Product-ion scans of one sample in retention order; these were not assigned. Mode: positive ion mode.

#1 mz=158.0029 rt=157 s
78.997 (8), 97.008 (38), 106.992 (46), 125.003 (100), 158.003 (2)

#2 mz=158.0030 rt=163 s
78.997 (10), 97.008 (37), 106.992 (45), 125.003 (100)

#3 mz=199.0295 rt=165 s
78.997 (2), 97.008 (21), 100.076 (6), 106.992 (52), 125.003 (100), 158.003 (54), 176.013 (35)

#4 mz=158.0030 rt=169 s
78.997 (7), 87.044 (6), 97.008 (40), 106.992 (44), 125.003 (100), 148.019 (2)

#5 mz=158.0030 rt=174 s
78.997 (8), 87.044 (5), 97.008 (42), 106.992 (44), 125.003 (100), 148.018 (2), 158.003 (2)

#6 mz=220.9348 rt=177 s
77.962 (4), 90.977 (100), 174.985 (36), 198.001 (18), 198.017 (4)

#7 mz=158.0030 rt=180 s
78.997 (9), 87.044 (4), 97.008 (41), 106.992 (46), 125.003 (100), 158.003 (2)

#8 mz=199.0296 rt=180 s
78.997 (7), 97.008 (15), 100.075 (2), 106.992 (51), 125.003 (100), 158.003 (54), 176.014 (30)

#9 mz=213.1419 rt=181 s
83.022 (11), 84.960 (19), 88.076 (4), 129.048 (12), 131.027 (4), 143.997 (8), 145.043 (30), 195.133 (15), 197.111 (5), 213.142 (100)

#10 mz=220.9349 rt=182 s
90.977 (100), 156.975 (4), 174.986 (34), 198.001 (17)

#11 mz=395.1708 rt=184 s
97.026 (6), 157.814 (5), 255.157 (16), 271.152 (54), 313.198 (80), 332.287 (4), 395.171 (100)

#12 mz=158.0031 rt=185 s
78.997 (8), 87.044 (5), 97.008 (41), 106.992 (47), 125.003 (100)

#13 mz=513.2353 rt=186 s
155.922 (3), 227.126 (64), 235.891 (3), 240.730 (4), 285.168 (3), 373.221 (10), 389.215 (52), 431.262 (76), 447.256 (4), 513.235 (100)

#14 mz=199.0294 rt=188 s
78.997 (5), 97.008 (17), 100.076 (6), 106.992 (53), 125.003 (100), 158.003 (61), 176.014 (34)

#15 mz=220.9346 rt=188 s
90.977 (100), 91.909 (3), 174.985 (37), 198.001 (12)

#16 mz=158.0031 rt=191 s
78.997 (8), 87.044 (5), 97.008 (37), 106.992 (44), 125.003 (100)

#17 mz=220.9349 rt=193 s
84.960 (3), 90.977 (100), 174.985 (23), 198.001 (19)

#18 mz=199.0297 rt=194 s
78.998 (2), 97.008 (17), 100.076 (5), 106.992 (52), 125.003 (100), 158.003 (57), 176.014 (28)

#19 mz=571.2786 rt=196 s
76.980 (4), 114.968 (5), 227.125 (11), 285.168 (33), 353.911 (5), 447.256 (36), 457.523 (5), 489.303 (84), 571.277 (100)

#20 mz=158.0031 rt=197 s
78.997 (10), 86.060 (2), 87.044 (5), 97.008 (40), 106.992 (51), 125.003 (100), 158.003 (3)

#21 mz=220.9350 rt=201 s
78.009 (2), 90.977 (100), 94.898 (2), 147.830 (2), 174.985 (27), 198.001 (14)

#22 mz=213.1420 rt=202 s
83.022 (4), 84.960 (12), 88.953 (3), 129.048 (21), 143.997 (6), 145.043 (32), 179.101 (7), 195.133 (20), 197.111 (10), 213.142 (100)

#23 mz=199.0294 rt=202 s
78.997 (2), 97.008 (16), 100.076 (5), 106.992 (48), 125.003 (100), 158.003 (55), 176.014 (30)

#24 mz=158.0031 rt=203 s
78.997 (9), 86.061 (3), 87.044 (6), 97.008 (38), 106.992 (45), 125.003 (100), 158.004 (2)

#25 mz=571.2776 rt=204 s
227.125 (19), 285.168 (19), 355.855 (5), 447.256 (43), 489.304 (73), 571.278 (100)

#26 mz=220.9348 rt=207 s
87.925 (2), 90.977 (100), 174.985 (29), 198.001 (11)

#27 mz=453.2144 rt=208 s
201.766 (5), 221.263 (5), 230.112 (5), 281.876 (5), 282.057 (5), 298.720 (5), 329.192 (33), 371.242 (87), 435.971 (5), 453.213 (100)

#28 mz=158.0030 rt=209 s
78.997 (8), 87.044 (6), 97.008 (38), 106.992 (44), 125.003 (100), 148.019 (2), 158.003 (2)

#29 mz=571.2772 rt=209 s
94.959 (2), 131.030 (2), 176.122 (3), 227.126 (22), 285.167 (27), 431.261 (5), 447.257 (33), 489.304 (82), 571.278 (100)

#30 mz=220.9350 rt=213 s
90.977 (100), 107.965 (3), 145.135 (3), 174.985 (24), 198.001 (12)

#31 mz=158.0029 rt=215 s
78.997 (10), 87.044 (7), 97.008 (39), 106.992 (47), 125.003 (100), 148.020 (2)

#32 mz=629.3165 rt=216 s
218.932 (5), 260.108 (6), 285.168 (10), 287.957 (5), 343.208 (6), 345.190 (6), 505.302 (39), 547.348 (84), 629.319 (100)

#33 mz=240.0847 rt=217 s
84.035 (5), 87.044 (54), 113.040 (5), 158.081 (32), 166.850 (5), 172.097 (100), 194.118 (10), 195.121 (38), 222.997 (5), 240.085 (10)

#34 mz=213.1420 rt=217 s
83.022 (3), 84.960 (6), 129.048 (19), 131.027 (5), 143.997 (2), 145.043 (29), 179.100 (6), 195.132 (15), 197.111 (8), 213.142 (100)

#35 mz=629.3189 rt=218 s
157.072 (5), 285.165 (17), 343.209 (9), 505.299 (33), 547.345 (88), 616.036 (6), 629.318 (100)

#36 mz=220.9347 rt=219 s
90.977 (100), 96.592 (2), 174.985 (24), 198.001 (12)

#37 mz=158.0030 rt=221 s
78.997 (8), 86.060 (4), 87.044 (8), 97.008 (39), 106.992 (42), 125.003 (100)

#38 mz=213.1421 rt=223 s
84.960 (4), 129.048 (18), 131.028 (5), 143.997 (2), 145.043 (29), 147.022 (1), 179.100 (5), 195.132 (17), 197.111 (7), 213.142 (100)

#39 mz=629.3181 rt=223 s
125.058 (2), 180.100 (3), 213.111 (3), 227.126 (14), 285.168 (15), 343.210 (13), 489.302 (3), 505.300 (34), 547.346 (94), 629.319 (100)

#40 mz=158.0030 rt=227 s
78.997 (9), 86.060 (4), 87.044 (7), 97.008 (40), 106.992 (45), 125.003 (100)

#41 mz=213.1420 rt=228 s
84.960 (4), 88.076 (1), 129.048 (17), 131.027 (4), 143.997 (1), 145.043 (27), 179.100 (6), 195.132 (15), 197.111 (10), 213.142 (100)

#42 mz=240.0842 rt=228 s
87.044 (67), 158.081 (20), 172.097 (100), 194.118 (7), 195.122 (42), 222.112 (4), 240.085 (7)

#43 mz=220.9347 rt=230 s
90.977 (100), 147.959 (3), 174.985 (22), 189.988 (3), 198.001 (13)

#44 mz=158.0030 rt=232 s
78.997 (9), 87.044 (11), 97.008 (38), 106.992 (49), 125.003 (100)

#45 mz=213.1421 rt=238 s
83.022 (2), 84.960 (3), 88.076 (1), 129.048 (17), 131.028 (5), 145.043 (30), 179.100 (7), 195.132 (16), 197.110 (8), 213.142 (100)

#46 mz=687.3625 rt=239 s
78.872 (6), 84.008 (6), 108.843 (6), 343.211 (10), 517.904 (7), 522.803 (7), 563.343 (12), 605.386 (76), 630.580 (7), 687.361 (100)

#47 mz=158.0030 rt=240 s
78.997 (8), 86.060 (3), 87.044 (13), 97.008 (45), 102.092 (5), 106.992 (48), 125.003 (100), 158.003 (2)

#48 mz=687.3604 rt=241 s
207.255 (4), 343.210 (10), 455.138 (4), 563.341 (30), 605.388 (94), 687.360 (100)

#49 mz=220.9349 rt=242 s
90.977 (100), 108.844 (3), 127.133 (3), 174.985 (24), 198.001 (12), 199.217 (3)

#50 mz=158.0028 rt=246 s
78.997 (9), 86.060 (3), 87.044 (12), 97.008 (35), 106.992 (48), 125.003 (100), 158.003 (2)

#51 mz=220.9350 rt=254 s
90.977 (100), 174.986 (18), 198.001 (11)

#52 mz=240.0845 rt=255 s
87.044 (60), 158.081 (32), 172.097 (100), 195.122 (50), 222.114 (5), 240.085 (17)

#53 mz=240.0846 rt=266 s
81.967 (3), 87.044 (64), 149.060 (3), 158.081 (30), 172.097 (100), 194.118 (4), 195.122 (35), 222.113 (4), 240.085 (13)

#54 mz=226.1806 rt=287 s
84.960 (66), 102.970 (11), 117.980 (13), 143.997 (38), 158.082 (16), 161.970 (14), 162.008 (100), 180.018 (10), 208.134 (17), 226.180 (10)

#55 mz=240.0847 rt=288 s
86.060 (3), 87.044 (62), 129.162 (3), 158.081 (25), 172.097 (100), 194.118 (3), 195.122 (20), 210.263 (2), 222.113 (4), 240.084 (18)

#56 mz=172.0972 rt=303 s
87.044 (100), 88.040 (3), 89.940 (2), 125.961 (2), 130.966 (15), 148.977 (40), 172.098 (27)

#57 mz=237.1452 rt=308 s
90.977 (4), 127.036 (6), 131.951 (3), 132.968 (3), 149.060 (6), 172.978 (13), 190.988 (3), 192.102 (46), 200.205 (3), 237.146 (100)

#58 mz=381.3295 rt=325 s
110.926 (2), 119.157 (2), 129.048 (14), 145.043 (14), 311.388 (2), 363.320 (4), 381.330 (100)

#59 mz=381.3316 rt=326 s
78.983 (1), 105.855 (2), 129.048 (13), 145.043 (16), 155.804 (1), 363.319 (8), 365.297 (3), 375.910 (2), 381.330 (100)

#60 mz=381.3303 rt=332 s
88.960 (1), 129.048 (11), 131.028 (2), 145.043 (16), 147.022 (1), 171.063 (2), 347.289 (1), 363.320 (6), 365.298 (5), 381.330 (100)

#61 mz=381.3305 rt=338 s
129.048 (13), 131.027 (2), 145.043 (17), 156.068 (1), 171.063 (6), 338.065 (1), 347.288 (3), 363.320 (6), 365.298 (2), 381.330 (100)

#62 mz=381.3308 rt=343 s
100.112 (1), 113.017 (2), 129.048 (14), 131.027 (2), 145.043 (20), 147.022 (1), 347.289 (2), 363.320 (8), 365.299 (4), 381.330 (100)

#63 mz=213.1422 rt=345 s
87.035 (1), 88.076 (1), 129.048 (18), 131.027 (7), 145.043 (30), 147.022 (1), 179.100 (6), 195.132 (17), 197.110 (10), 213.142 (100)

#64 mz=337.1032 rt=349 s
91.926 (4), 93.070 (3), 95.036 (3), 95.086 (3), 213.881 (3), 218.979 (3), 249.289 (4), 291.990 (3), 337.104 (100)

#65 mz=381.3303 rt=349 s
113.016 (1), 129.048 (14), 131.027 (2), 145.043 (16), 147.022 (1), 345.272 (1), 347.289 (3), 363.320 (6), 365.300 (3), 381.330 (100)

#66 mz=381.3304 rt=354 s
95.016 (1), 113.017 (1), 129.048 (14), 131.027 (2), 145.043 (18), 147.022 (1), 347.289 (2), 363.320 (8), 365.299 (3), 381.330 (100)

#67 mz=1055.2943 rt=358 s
91.057 (70), 167.056 (57), 225.043 (40), 239.095 (72), 285.009 (34), 299.061 (100), 300.062 (38), 355.070 (73), 356.071 (39), 359.031 (42)

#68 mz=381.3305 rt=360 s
91.929 (1), 113.016 (1), 129.048 (13), 131.027 (1), 145.043 (16), 347.287 (2), 351.297 (1), 363.320 (8), 365.299 (3), 381.330 (100)

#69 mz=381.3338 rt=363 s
89.060 (2), 113.017 (1), 129.048 (13), 131.027 (2), 145.043 (17), 282.933 (1), 336.284 (1), 363.321 (5), 365.299 (5), 381.330 (100)

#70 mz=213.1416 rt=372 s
88.076 (1), 129.048 (16), 131.027 (2), 134.925 (1), 145.043 (24), 156.053 (1), 179.100 (6), 195.132 (17), 197.111 (8), 213.142 (100)

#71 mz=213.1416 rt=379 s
113.017 (1), 129.048 (18), 131.028 (5), 145.043 (28), 147.022 (2), 150.063 (1), 179.100 (5), 195.132 (16), 197.111 (8), 213.142 (100)

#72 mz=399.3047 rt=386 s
83.086 (7), 86.033 (2), 98.984 (4), 101.096 (13), 143.011 (2), 199.073 (26), 299.162 (12), 399.309 (100)

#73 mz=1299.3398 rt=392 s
91.058 (100), 167.056 (29), 285.009 (39), 299.060 (42), 301.059 (30), 355.071 (54), 356.072 (41), 357.068 (50), 359.028 (33), 361.027 (37)

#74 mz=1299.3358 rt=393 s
91.057 (100), 167.055 (33), 285.010 (45), 299.062 (45), 355.070 (58), 356.073 (29), 357.071 (41), 359.031 (49), 360.030 (27), 361.027 (36)

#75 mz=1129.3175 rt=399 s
91.057 (96), 167.056 (69), 225.043 (65), 239.095 (94), 285.009 (36), 299.061 (100), 355.070 (75), 356.071 (34), 359.029 (65), 429.089 (34)

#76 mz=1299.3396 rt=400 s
91.057 (100), 167.056 (39), 285.009 (55), 299.061 (65), 301.059 (34), 355.070 (54), 356.072 (38), 357.068 (40), 359.028 (38), 361.026 (39)

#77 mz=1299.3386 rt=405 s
91.058 (100), 167.056 (28), 285.010 (53), 299.060 (40), 300.062 (31), 355.070 (38), 356.071 (48), 357.068 (37), 360.033 (36), 361.028 (32)

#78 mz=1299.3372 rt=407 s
91.058 (100), 167.056 (24), 285.009 (42), 299.061 (42), 301.059 (25), 355.071 (53), 356.072 (39), 357.067 (44), 359.028 (38), 361.028 (23)

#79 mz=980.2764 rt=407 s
91.058 (45), 149.045 (13), 167.055 (34), 225.043 (31), 239.095 (42), 285.009 (20), 299.061 (100), 355.070 (31), 359.029 (54), 429.089 (21)

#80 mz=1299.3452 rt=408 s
91.057 (100), 285.008 (49), 299.061 (50), 300.063 (40), 355.071 (49), 356.071 (46), 357.070 (54), 359.031 (49), 360.030 (35), 361.027 (34)

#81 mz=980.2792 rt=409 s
91.057 (59), 149.045 (17), 167.056 (47), 225.043 (35), 239.095 (49), 285.009 (26), 299.062 (100), 355.070 (33), 359.029 (60), 429.089 (26)

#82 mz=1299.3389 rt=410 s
91.057 (100), 167.056 (36), 285.010 (39), 299.061 (45), 301.058 (29), 355.070 (45), 356.071 (36), 357.068 (49), 359.029 (41), 361.029 (34)

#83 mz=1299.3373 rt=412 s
91.057 (100), 167.056 (31), 285.010 (36), 299.061 (53), 301.060 (27), 355.070 (42), 356.072 (40), 357.069 (49), 359.028 (32), 361.026 (37)

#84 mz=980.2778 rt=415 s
91.057 (60), 167.056 (44), 225.044 (30), 239.095 (50), 285.010 (23), 299.061 (100), 355.071 (43), 359.029 (49), 415.039 (18), 429.090 (26)

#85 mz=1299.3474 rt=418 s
91.057 (100), 167.056 (42), 285.009 (53), 299.061 (55), 301.059 (40), 355.070 (58), 356.071 (41), 357.070 (46), 359.028 (52), 361.028 (46)

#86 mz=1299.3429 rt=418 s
91.058 (100), 285.009 (38), 299.062 (49), 301.059 (38), 355.070 (47), 356.070 (37), 357.070 (42), 359.028 (41), 360.030 (31), 361.028 (44)

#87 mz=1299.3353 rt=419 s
91.058 (100), 285.009 (45), 299.062 (42), 300.062 (31), 301.059 (38), 355.071 (38), 356.070 (39), 357.069 (57), 359.028 (41), 361.026 (36)

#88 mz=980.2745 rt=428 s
91.058 (45), 149.045 (14), 167.056 (45), 225.044 (29), 239.095 (56), 285.009 (19), 299.062 (100), 355.070 (45), 359.029 (56), 429.090 (28)

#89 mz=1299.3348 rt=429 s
91.058 (100), 167.056 (32), 225.043 (31), 285.009 (42), 299.061 (42), 355.071 (57), 356.072 (44), 357.070 (40), 359.029 (42), 360.029 (47)

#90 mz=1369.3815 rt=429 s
91.057 (100), 167.056 (37), 239.096 (26), 285.009 (75), 299.061 (80), 355.071 (98), 356.070 (32), 359.029 (79), 360.028 (26), 429.087 (28)

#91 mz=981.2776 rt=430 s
91.058 (59), 167.056 (42), 225.043 (30), 239.095 (44), 285.010 (18), 299.061 (100), 300.062 (38), 355.070 (26), 359.028 (47), 360.029 (23)

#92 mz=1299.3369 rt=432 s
91.057 (100), 285.010 (45), 299.061 (54), 301.059 (30), 355.071 (53), 356.070 (37), 357.068 (46), 359.029 (39), 360.028 (31), 361.026 (36)

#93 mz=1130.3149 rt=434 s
91.057 (91), 167.056 (64), 225.043 (59), 239.095 (88), 285.009 (35), 299.061 (100), 300.062 (30), 355.071 (65), 359.029 (56), 429.090 (29)

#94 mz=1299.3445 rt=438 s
91.057 (100), 285.010 (43), 299.061 (51), 300.061 (32), 355.071 (56), 356.070 (38), 357.068 (43), 359.027 (36), 360.028 (35), 361.027 (37)

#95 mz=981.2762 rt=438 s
91.058 (69), 167.056 (55), 225.043 (35), 239.095 (68), 285.009 (21), 299.062 (100), 300.061 (49), 355.069 (24), 359.029 (51), 360.028 (24)

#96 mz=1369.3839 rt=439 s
91.058 (95), 167.056 (33), 225.043 (25), 239.096 (24), 285.009 (70), 299.062 (86), 355.071 (100), 356.072 (34), 359.029 (80), 360.029 (30)

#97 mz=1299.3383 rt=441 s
91.058 (100), 285.010 (62), 299.061 (42), 300.063 (36), 301.058 (43), 355.070 (54), 356.072 (48), 357.071 (49), 359.029 (47), 361.028 (31)

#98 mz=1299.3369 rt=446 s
91.057 (100), 285.010 (41), 299.061 (48), 300.062 (31), 301.061 (40), 355.071 (40), 356.072 (39), 357.069 (49), 359.028 (39), 361.026 (41)

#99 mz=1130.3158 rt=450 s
91.058 (98), 167.056 (63), 225.043 (60), 239.095 (94), 285.009 (35), 299.062 (100), 300.062 (29), 355.071 (69), 359.029 (60), 429.090 (28)

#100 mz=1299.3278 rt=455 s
91.058 (100), 167.055 (39), 287.007 (37), 299.062 (69), 355.071 (49), 356.071 (43), 357.068 (47), 359.028 (39), 360.030 (38), 361.026 (45)

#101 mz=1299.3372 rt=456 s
91.057 (100), 285.009 (48), 299.061 (45), 300.062 (31), 301.060 (34), 355.070 (48), 356.073 (44), 357.068 (35), 359.029 (49), 361.029 (49)

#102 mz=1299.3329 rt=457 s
91.058 (100), 285.008 (42), 299.062 (50), 301.058 (49), 355.071 (44), 356.071 (37), 357.068 (47), 359.028 (39), 360.028 (46), 361.027 (39)

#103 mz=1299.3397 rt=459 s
91.057 (100), 285.008 (38), 299.062 (34), 301.057 (38), 355.072 (47), 356.072 (43), 357.070 (39), 359.029 (32), 360.030 (38), 361.027 (36)

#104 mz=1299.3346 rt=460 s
91.057 (100), 285.009 (65), 299.062 (44), 300.062 (27), 355.071 (55), 356.070 (37), 357.067 (42), 359.028 (38), 360.029 (32), 361.026 (38)

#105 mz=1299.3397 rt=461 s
91.057 (100), 285.008 (39), 299.061 (39), 300.062 (30), 301.059 (34), 355.072 (41), 356.072 (34), 357.071 (38), 359.029 (43), 361.027 (32)

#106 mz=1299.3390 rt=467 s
91.057 (100), 167.056 (30), 285.010 (38), 299.060 (39), 355.070 (40), 356.072 (33), 357.070 (43), 359.030 (29), 360.029 (29), 361.027 (29)

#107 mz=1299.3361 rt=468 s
91.057 (100), 167.056 (30), 285.008 (41), 299.062 (51), 300.063 (32), 355.070 (48), 356.073 (41), 357.068 (43), 359.028 (35), 361.028 (40)

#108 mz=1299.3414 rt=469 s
91.057 (100), 285.009 (53), 286.010 (28), 299.060 (60), 300.062 (33), 355.071 (54), 356.070 (49), 357.068 (59), 359.029 (39), 360.030 (30)

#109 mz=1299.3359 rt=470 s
91.057 (100), 285.009 (65), 287.008 (38), 299.061 (46), 355.073 (41), 356.072 (41), 357.068 (39), 359.027 (50), 360.029 (33), 361.025 (39)

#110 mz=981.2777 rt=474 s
91.057 (70), 167.056 (52), 225.043 (41), 239.095 (57), 285.009 (24), 299.061 (100), 300.062 (41), 355.070 (30), 359.029 (55), 360.029 (30)

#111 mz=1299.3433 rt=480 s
91.057 (100), 285.007 (42), 299.061 (48), 301.060 (27), 355.070 (46), 356.070 (42), 357.068 (41), 359.027 (44), 360.032 (32), 361.027 (39)

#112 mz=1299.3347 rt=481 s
91.057 (100), 167.056 (26), 285.007 (37), 299.060 (39), 300.061 (34), 355.071 (43), 356.070 (43), 357.067 (44), 359.029 (33), 361.027 (32)

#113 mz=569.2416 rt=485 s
80.948 (11), 89.060 (2), 90.977 (35), 158.964 (32), 160.968 (3), 226.952 (31), 228.956 (17), 296.865 (3), 546.260 (3), 569.241 (100)

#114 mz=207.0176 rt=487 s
115.964 (100), 116.972 (6), 133.975 (31), 156.991 (5), 165.113 (4), 165.991 (8), 184.002 (15)

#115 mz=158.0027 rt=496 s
78.997 (10), 97.008 (39), 106.992 (44), 125.003 (100), 148.018 (4), 158.003 (2)

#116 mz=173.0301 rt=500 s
90.903 (3), 99.003 (9), 104.009 (3), 122.019 (57), 131.930 (3), 132.004 (23), 149.941 (6), 149.961 (2), 150.014 (100), 173.030 (3)

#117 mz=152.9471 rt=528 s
83.072 (15), 88.952 (23), 97.008 (40), 102.022 (22), 111.968 (77), 125.003 (19), 129.979 (42), 130.017 (100)

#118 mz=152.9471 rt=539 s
97.008 (100), 102.022 (29), 111.044 (33), 111.969 (88), 125.003 (32), 130.017 (42)

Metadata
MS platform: Q-Exactive
Study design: Method optimization for dissolved organic matter sampled at a pier, testing concentration approaches. Runs include blanks and pooled quality control samples.
Run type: blank
Method: positive mode
Dataset: DOM Scripps Pier - 02162016 - concentration
Keywords: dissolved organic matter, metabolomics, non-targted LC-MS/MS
